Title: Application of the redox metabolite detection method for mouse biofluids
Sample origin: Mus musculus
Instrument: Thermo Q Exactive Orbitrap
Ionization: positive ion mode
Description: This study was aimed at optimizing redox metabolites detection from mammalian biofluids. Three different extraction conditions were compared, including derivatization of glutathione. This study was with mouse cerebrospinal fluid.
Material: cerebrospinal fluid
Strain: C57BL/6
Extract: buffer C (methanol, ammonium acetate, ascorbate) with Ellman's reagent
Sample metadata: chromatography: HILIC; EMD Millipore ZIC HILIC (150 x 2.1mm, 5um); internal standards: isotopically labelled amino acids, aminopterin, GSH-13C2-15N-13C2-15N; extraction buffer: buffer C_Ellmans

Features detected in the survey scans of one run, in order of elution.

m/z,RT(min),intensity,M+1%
197.154,5.75,2.9e4,-
172.141,5.75,2.2e4,-
103.956,5.75,2.1e4,-
415.211,5.77,6.0e4,-
160.120,5.77,3.3e4,-
193.122,5.77,2.8e4,-
157.122,5.77,2.1e4,-
169.086,5.77,2.1e4,-
87.044,5.77,2.1e4,-
151.144,5.80,3.2e4,-
201.087,5.80,2.7e4,-
759.220,5.80,2.7e4,-
239.128,5.80,2.2e4,-
300.201,5.80,2.1e4,-
125.107,5.80,1.9e4,-
372.065,5.82,3.7e4,-
120.044,5.82,3.1e4,-
442.939,5.82,2.4e4,-
185.117,5.84,3.0e4,-
97.991,5.84,2.9e4,-
654.565,5.84,2.2e4,-
112.050,5.87,2.0e4,-
341.218,5.89,4.6e4,-
546.463,5.89,3.9e4,-
213.196,5.89,3.5e4,-
281.185,5.89,3.1e4,-
218.113,5.89,2.8e4,-
859.897,5.89,2.8e4,-
128.071,5.89,2.8e4,-
686.200,5.89,2.6e4,-
123.080,5.89,2.4e4,-
164.136,5.89,1.9e4,-
231.097,5.92,9.2e4,-
400.254,5.92,4.6e4,-
239.066,5.92,4.4e4,-
202.119,5.92,3.8e4,-
269.124,5.92,3.2e4,-
580.322,5.92,2.9e4,-
186.185,5.92,2.2e4,-
116.071,5.94,2.2e4,-
